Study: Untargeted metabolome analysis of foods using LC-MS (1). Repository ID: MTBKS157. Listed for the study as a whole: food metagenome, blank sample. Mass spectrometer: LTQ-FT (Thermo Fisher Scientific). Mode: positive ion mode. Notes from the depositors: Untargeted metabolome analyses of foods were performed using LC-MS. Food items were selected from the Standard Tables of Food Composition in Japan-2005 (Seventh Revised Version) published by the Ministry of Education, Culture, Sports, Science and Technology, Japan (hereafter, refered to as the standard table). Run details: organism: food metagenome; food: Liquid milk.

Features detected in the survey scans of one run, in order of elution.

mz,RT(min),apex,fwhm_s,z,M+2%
516.972,61.23,6.0e3,110,-,-
364.233,61.23,3.2e3,35,-,-
964.827,61.27,8.4e3,42,-,-
959.681,61.27,6.7e3,78,-,-
1124.127,61.27,6.2e3,57,-,-
410.236,61.27,3.2e3,20,-,-
613.833,61.30,9.5e3,13,-,-
748.647,61.35,5.2e3,18,-,-
673.216,61.35,4.8e3,96,-,-
940.407,61.40,5.2e3,16,-,-
309.204,61.40,2.9e3,38,-,-
964.816,61.44,8.5e3,29,-,-
1122.348,61.44,4.5e3,69,-,-
940.727,61.48,4.6e3,19,-,-
615.789,61.54,4.3e3,46,-,-
723.202,61.54,4.1e3,16,-,-
371.226,61.54,3.5e3,55,-,-
518.839,61.54,3.2e3,25,-,-
707.218,61.57,5.9e3,71,-,-
343.123,61.62,3.3e3,189,-,-
376.285,61.62,3.1e3,25,-,-
374.217,61.69,3.3e3,61,-,-
614.737,61.72,7.9e3,216,-,-
295.226,61.72,3.1e3,120,-,-
1124.097,61.80,5.7e3,45,-,-
406.245,61.80,3.3e3,95,-,-
519.209,61.85,7.1e3,79,-,-
320.207,61.85,4.7e3,63,-,-
1381.097,61.90,4.7e3,26,-,-
886.056,61.94,1.2e4,13,3,-
445.221,61.94,2.9e3,23,-,-
563.836,62.01,5.8e3,40,-,-
341.194,62.07,2.9e3,63,-,-
1076.101,62.11,7.5e3,9,-,-
472.260,62.11,3.1e3,26,-,-
365.104,62.14,3.2e3,61,-,-
673.222,62.18,4.3e3,33,-,-
394.296,62.18,3.1e3,24,-,-
390.285,62.24,5.6e3,11,-,-
376.286,62.24,4.1e3,39,-,-
481.132,62.24,3.3e3,18,-,-
375.254,62.24,2.8e3,12,-,-
245.157,62.24,2.7e3,18,-,-
967.416,62.28,5.5e3,13,-,-
560.320,62.32,5.8e3,25,-,-
845.524,62.36,5.9e3,19,-,-
920.715,62.36,5.2e3,35,-,-
394.299,62.36,3.3e3,44,-,-
518.833,62.36,3.3e3,32,-,-
561.193,62.41,6.0e3,168,-,-
962.229,62.41,5.6e3,38,-,-
364.232,62.41,2.9e3,46,-,-
304.212,62.46,2.9e3,45,-,-
1075.644,62.51,6.4e3,14,-,-
408.311,62.51,3.2e3,14,-,-
417.190,62.51,2.9e3,27,-,-
964.823,62.56,8.4e3,229,-,-
962.244,62.60,7.7e3,101,-,-
562.070,62.60,7.2e3,96,-,-
747.090,62.60,6.0e3,66,-,-
458.275,62.60,3.5e3,26,-,-
350.217,62.60,3.4e3,12,-,-
612.644,62.64,6.9e3,124,-,-
959.670,62.64,6.0e3,87,-,-
675.747,62.64,5.4e3,197,-,-
563.834,62.64,4.7e3,16,-,-
244.191,62.67,2.8e4,20,1,-
383.203,62.70,3.9e3,209,-,-
374.256,62.70,3.4e3,22,-,-
394.243,62.70,3.1e3,24,-,-
441.269,62.74,2.7e3,71,-,-
325.196,62.79,4.8e3,48,-,-
427.214,62.79,2.6e3,52,-,-
336.238,62.83,3.6e3,66,-,-
422.296,62.83,3.2e3,35,-,-
847.065,62.87,4.2e3,35,-,-
959.681,62.91,4.9e3,46,-,-
375.256,62.91,3.3e3,15,-,-
378.284,62.91,2.7e3,63,-,-
519.209,62.95,6.3e3,68,-,-
707.214,63.02,4.1e3,42,-,-
408.222,63.05,3.0e3,39,-,-
440.267,63.12,9.5e3,523,-,-
374.256,63.12,3.0e3,39,-,-
399.179,63.20,4.9e3,151,-,-
747.084,63.25,7.1e3,102,-,-
199.988,63.25,6.4e3,15,-,-
227.982,63.25,4.4e3,13,-,-
561.631,63.25,3.3e3,23,-,-
309.203,63.25,2.7e3,20,-,-
362.253,63.29,4.2e3,24,-,-
563.830,63.33,5.1e3,90,-,-
410.238,63.37,3.6e3,94,-,-
360.148,63.40,2.8e3,69,-,-
613.817,63.43,8.7e3,18,-,-
376.233,63.43,4.4e3,158,-,-
1120.604,63.47,4.3e3,9,-,-
365.106,63.52,3.5e3,33,-,-
560.321,63.56,5.1e3,64,-,-
441.268,63.56,3.1e3,27,-,-
271.189,63.56,2.9e3,85,-,-
364.232,63.56,2.7e3,29,-,-
199.987,63.61,6.0e3,21,-,-
959.666,63.70,5.1e3,74,-,-
562.070,63.74,6.9e3,29,-,-
707.221,63.74,5.0e3,66,-,-
839.164,63.74,3.3e3,17,-,-
257.174,63.74,3.1e3,69,-,-
613.826,63.78,8.7e3,22,-,-
723.191,63.78,3.5e3,35,-,-
391.250,63.82,2.8e3,85,-,-
334.185,63.85,4.6e3,84,-,-
385.200,63.85,3.1e3,29,-,-
341.195,63.92,3.5e3,87,-,-
517.715,63.95,7.1e3,206,-,-
1120.606,63.99,7.1e3,78,-,-
967.416,63.99,5.8e3,85,-,-
1124.101,63.99,5.5e3,19,-,-
518.834,63.99,4.4e3,19,-,-
419.315,63.99,2.8e3,32,-,-
401.195,64.02,8.6e3,21,-,-
213.148,64.02,4.5e3,45,-,-
436.273,64.02,3.3e3,99,-,-
348.201,64.02,3.0e3,32,-,-
673.220,64.05,4.8e3,22,-,-
230.175,64.05,3.8e3,26,-,-
374.257,64.05,3.3e3,89,-,-
272.258,64.10,7.0e3,24,-,-
383.198,64.10,3.8e3,24,-,-
601.330,64.14,3.2e3,59,-,-
224.011,64.14,2.9e3,39,-,-
677.020,64.19,5.3e3,91,-,-
685.235,64.24,5.2e3,24,-,-
483.720,64.24,3.4e3,14,-,-
441.271,64.24,2.9e3,31,-,-
1238.578,64.28,9.7e3,9,-,-
562.951,64.28,7.5e3,94,-,-
846.062,64.28,4.5e3,18,-,-
200.237,64.32,5.0e3,17,-,-
199.988,64.32,2.7e3,25,-,-
612.644,64.35,6.2e3,28,-,-
389.269,64.44,4.0e3,12,-,-
404.281,64.44,3.5e3,65,-,-
615.789,64.44,3.1e3,39,-,-
613.685,64.44,3.0e3,25,-,-
843.092,64.48,8.5e3,84,-,-
962.238,64.48,7.3e3,154,-,-
336.237,64.48,3.8e3,12,-,-
364.235,64.48,3.3e3,30,-,-
516.970,64.51,5.9e3,236,-,-
563.833,64.51,5.0e3,155,-,-
461.197,64.51,3.8e3,61,-,-
393.273,64.51,2.8e3,35,-,-
243.158,64.51,2.8e3,26,-,-
519.210,64.56,5.7e3,48,-,-
364.232,64.56,4.4e3,28,-,-
560.317,64.66,4.4e3,37,-,-
959.676,64.71,5.6e3,36,-,-
685.240,64.71,5.4e3,113,-,-
846.058,64.79,3.2e3,14,-,-
562.511,64.79,3.1e3,12,-,-
332.244,64.79,2.8e3,25,-,-
845.063,64.83,3.1e3,42,-,-
399.179,64.86,5.3e3,83,-,-
1122.352,64.86,4.8e3,12,-,-
362.252,64.86,3.3e3,22,-,-
613.692,64.90,3.4e3,34,-,-
325.196,64.94,4.5e3,507,-,-
1125.882,64.98,4.0e3,19,-,-
304.284,65.03,5.8e3,19,-,-
215.128,65.03,5.5e3,50,-,-
601.333,65.03,5.3e3,32,-,-
748.634,65.03,3.8e3,13,-,-
360.151,65.03,2.9e3,78,-,-
262.202,65.03,2.8e3,32,-,-
967.409,65.12,6.5e3,17,-,-
612.643,65.12,6.1e3,36,-,-
417.186,65.12,3.0e3,36,-,-
1381.100,65.16,4.5e3,28,-,-
397.241,65.16,3.8e3,35,-,-
341.194,65.16,2.9e3,60,-,-
379.251,65.19,3.8e3,59,-,-
445.223,65.19,2.9e3,111,-,-
374.220,65.19,2.6e3,19,-,-
257.175,65.27,2.6e3,28,-,-
562.070,65.35,6.1e3,88,-,-
610.565,65.35,4.2e3,126,-,-
332.280,65.35,2.6e3,47,-,-
454.242,65.39,3.0e3,51,-,-
350.218,65.59,3.4e3,83,-,-
1127.630,65.62,5.0e3,32,-,-
583.257,65.62,3.6e3,15,-,-
613.689,65.62,3.3e3,28,-,-
322.186,65.66,9.7e3,59,-,-
613.843,65.66,9.2e3,12,-,-
964.829,65.66,6.9e3,14,-,-
707.220,65.66,6.2e3,106,-,-
723.192,65.66,4.8e3,40,-,-
673.219,65.66,4.2e3,53,-,-
336.201,65.66,3.9e3,91,-,-
281.248,65.66,3.3e3,28,-,-
562.949,65.69,6.8e3,172,-,-
410.237,65.69,3.1e3,63,-,-
357.245,65.74,1.2e4,556,-,-
214.253,65.74,5.4e3,14,-,-
517.715,65.78,7.1e3,63,-,-
427.213,65.78,3.5e3,43,-,-
375.253,65.78,2.8e3,22,-,-
378.248,65.82,1.5e4,763,-,-
309.206,65.82,4.1e3,59,-,-
461.196,65.82,3.9e3,35,-,-
219.159,65.86,1.1e4,22,-,-
229.161,65.86,5.9e3,37,-,-
1124.111,65.90,4.7e3,27,-,-
396.259,65.93,7.7e3,382,-,-
398.229,65.93,5.7e3,15,-,-
318.227,65.93,4.8e3,251,-,-
406.299,65.93,2.6e3,77,-,-
360.238,65.98,8.4e3,814,-,-
964.818,65.98,6.2e3,19,-,-
959.676,65.98,6.0e3,39,-,-
394.243,65.98,3.7e3,71,-,-
472.257,65.98,3.2e3,29,-,-
285.170,65.98,2.7e3,23,-,-
967.425,66.07,5.5e3,77,-,-
610.561,66.07,4.6e3,73,-,-
385.201,66.07,3.2e3,81,-,-
389.233,66.07,2.6e3,28,-,-
253.086,66.07,2.6e3,37,-,-
304.284,66.11,8.9e3,21,-,-
612.644,66.11,6.2e3,63,-,-
519.209,66.11,6.0e3,42,-,-
675.749,66.11,3.9e3,18,-,-
336.238,66.11,3.7e3,28,-,-
395.225,66.11,2.9e3,47,-,-
379.253,66.21,3.5e3,25,-,-
397.245,66.24,3.1e3,46,-,-
227.164,66.24,2.9e3,139,-,-
920.719,66.27,3.9e3,31,-,-
427.292,66.27,3.5e3,72,-,-
374.258,66.30,3.5e3,52,-,-
518.836,66.30,3.4e3,48,-,-
1120.586,66.33,4.9e3,37,-,-
419.319,66.37,2.6e3,13,-,-
1120.597,66.41,5.5e3,40,-,-
584.329,66.41,2.6e3,14,-,-
289.092,66.41,2.6e3,9,-,-
427.213,66.45,2.6e3,27,-,-
847.061,66.48,3.9e3,24,-,-
380.228,66.48,3.5e3,67,-,-
483.721,66.48,2.8e3,20,-,-
959.679,66.51,5.3e3,17,-,-
394.244,66.51,4.0e3,53,-,-
1124.117,66.61,4.8e3,28,-,-
361.283,66.61,2.6e3,22,-,-
614.739,66.66,7.0e3,158,-,-
962.237,66.66,6.1e3,10,-,-
584.323,66.66,2.6e3,28,-,-
199.988,66.71,1.1e4,10,-,-
257.174,66.71,2.9e3,272,-,-
224.185,66.71,2.7e3,28,-,-
227.983,66.74,6.3e3,18,-,-
673.219,66.74,4.2e3,26,-,-
615.791,66.74,4.2e3,67,-,-
613.684,66.74,3.4e3,44,-,-
328.167,66.78,3.5e3,24,-,-
461.199,66.78,2.6e3,20,-,-
748.640,66.82,5.6e3,47,-,-
383.202,66.82,4.1e3,80,-,-
341.195,66.82,3.3e3,41,-,-
750.200,66.87,6.3e3,97,-,-
967.417,66.87,6.0e3,33,-,-
562.070,66.91,5.8e3,71,-,-
369.209,66.91,3.2e3,93,-,-
959.666,66.95,5.7e3,51,-,-
723.189,66.95,4.4e3,20,-,-
255.159,66.95,3.3e3,55,-,-
723.199,66.99,5.0e3,67,-,-
269.211,66.99,3.0e3,157,-,-
242.284,67.02,7.1e3,19,-,-
344.267,67.02,2.8e3,17,-,-
379.252,67.06,4.0e3,68,-,-
517.715,67.16,6.5e3,26,-,-
406.299,67.16,3.3e3,26,-,-
518.833,67.16,3.0e3,19,-,-
677.018,67.19,5.7e3,105,-,-
343.296,67.19,4.8e3,25,-,-
445.224,67.19,3.2e3,29,-,-
964.820,67.23,7.5e3,45,-,-
1120.584,67.23,4.7e3,21,-,-
288.180,67.23,3.9e3,29,-,-
358.247,67.23,2.8e3,69,-,-
380.227,67.30,4.3e3,65,-,-
516.971,67.35,4.4e3,19,-,-
215.164,67.35,3.0e3,17,-,-
846.066,67.38,3.4e3,27,-,-
461.197,67.38,2.6e3,73,-,-
614.737,67.43,6.5e3,111,-,-
967.411,67.43,6.2e3,63,-,-
1381.080,67.43,4.7e3,24,-,-
723.190,67.47,4.7e3,39,-,-
342.252,67.47,3.0e3,69,-,-
518.460,67.47,2.8e3,26,-,-
612.644,67.51,5.9e3,39,-,-
302.196,67.51,3.7e3,17,-,-
460.372,67.56,3.7e3,21,-,-
393.277,67.56,3.1e3,33,-,-
293.211,67.56,2.6e3,45,-,-
436.273,67.60,2.8e3,65,-,-
613.822,67.63,8.7e3,21,-,-
962.244,67.63,6.1e3,41,-,-
404.244,67.63,2.8e3,18,-,-
959.680,67.70,4.8e3,26,-,-
747.091,67.74,4.8e3,33,-,-
445.222,67.78,3.5e3,17,-,-
417.189,67.78,2.7e3,42,-,-
839.169,67.82,4.4e3,28,-,-
371.225,67.91,4.5e3,171,-,-
1122.353,67.91,4.0e3,25,-,-
584.326,67.91,3.9e3,58,-,-
397.237,67.91,3.4e3,49,-,-
519.210,67.96,5.7e3,103,-,-
224.185,67.96,2.9e3,23,-,-
172.169,68.01,3.4e3,144,-,-
332.243,68.01,3.1e3,214,-,-
750.202,68.05,5.9e3,53,-,-
962.239,68.05,5.8e3,13,-,-
410.237,68.05,2.8e3,59,-,-
583.322,68.09,1.1e4,105,-,-
516.972,68.09,5.7e3,33,-,-
601.333,68.13,1.3e4,158,1,-
843.094,68.17,7.5e3,120,-,-
375.257,68.21,3.5e3,88,-,-
723.196,68.26,4.7e3,61,-,-
411.199,68.26,3.0e3,18,-,-
685.237,68.36,6.6e3,111,-,-
399.179,68.36,4.8e3,90,-,-
472.262,68.36,2.7e3,14,-,-
583.254,68.41,5.5e4,20,1,8
582.247,68.41,5.4e3,17,-,-
426.288,68.45,1.1e4,110,-,-
673.216,68.45,5.3e3,40,-,-
502.218,68.45,3.7e3,24,-,-
959.672,68.50,5.7e3,53,-,-
1120.599,68.54,4.8e3,74,-,-
677.022,68.54,3.9e3,15,-,-
962.232,68.59,7.2e3,16,-,-
584.325,68.59,3.3e3,33,-,-
391.284,68.66,5.6e4,41,-,-
392.283,68.66,1.4e4,47,-,-
281.247,68.66,3.3e3,67,-,-
373.273,68.70,4.8e4,21,1,-
440.277,68.70,3.9e4,24,1,-
426.319,68.70,1.8e4,15,1,-
355.263,68.70,1.3e4,21,-,-
834.609,68.70,9.3e3,12,-,-
612.643,68.70,5.6e3,43,-,-
1124.105,68.70,5.1e3,98,-,-
1127.641,68.70,4.2e3,32,-,-
454.280,68.70,2.7e3,23,-,-
460.355,68.85,4.0e3,21,-,-
562.950,68.90,7.6e3,99,-,-
967.423,68.90,5.0e3,34,-,-
344.267,68.90,3.7e3,38,-,-
615.788,68.90,3.6e3,17,-,-
397.236,68.90,3.2e3,52,-,-
347.261,68.90,2.6e3,38,-,-
1124.120,68.95,4.6e3,17,-,-
520.338,68.99,3.6e3,35,-,-
341.194,69.09,2.6e3,32,-,-
358.245,69.13,2.7e3,22,-,-
411.195,69.16,2.6e3,27,-,-
440.267,69.24,9.1e3,185,-,-
959.681,69.24,5.1e3,45,-,-
383.202,69.24,3.9e3,114,-,-
381.244,69.24,3.8e3,20,-,-
748.641,69.28,4.6e3,20,-,-
583.320,69.28,4.4e3,44,-,-
1124.111,69.32,4.2e3,40,-,-
673.221,69.32,4.2e3,47,-,-
404.204,69.37,2.9e3,12,-,-
612.644,69.44,5.7e3,68,-,-
560.751,69.49,3.0e3,19,-,-
253.085,69.53,3.2e3,33,-,-
482.099,69.53,2.7e3,20,-,-
673.213,69.63,3.9e3,16,-,-
675.751,69.63,3.6e3,20,-,-
406.265,69.66,3.3e3,21,-,-
348.272,69.66,2.9e3,87,-,-
360.151,69.66,2.8e3,48,-,-
846.069,69.72,3.5e3,20,-,-
967.426,69.87,4.2e3,14,-,-
374.259,69.87,3.1e3,58,-,-
1381.005,69.92,4.4e3,38,-,-
382.280,69.92,2.9e3,58,-,-
964.811,69.96,5.8e3,15,-,-
614.737,70.00,6.2e3,30,-,-
959.670,70.00,5.8e3,49,-,-
445.223,70.00,3.3e3,47,-,-
483.070,70.00,3.2e3,33,-,-
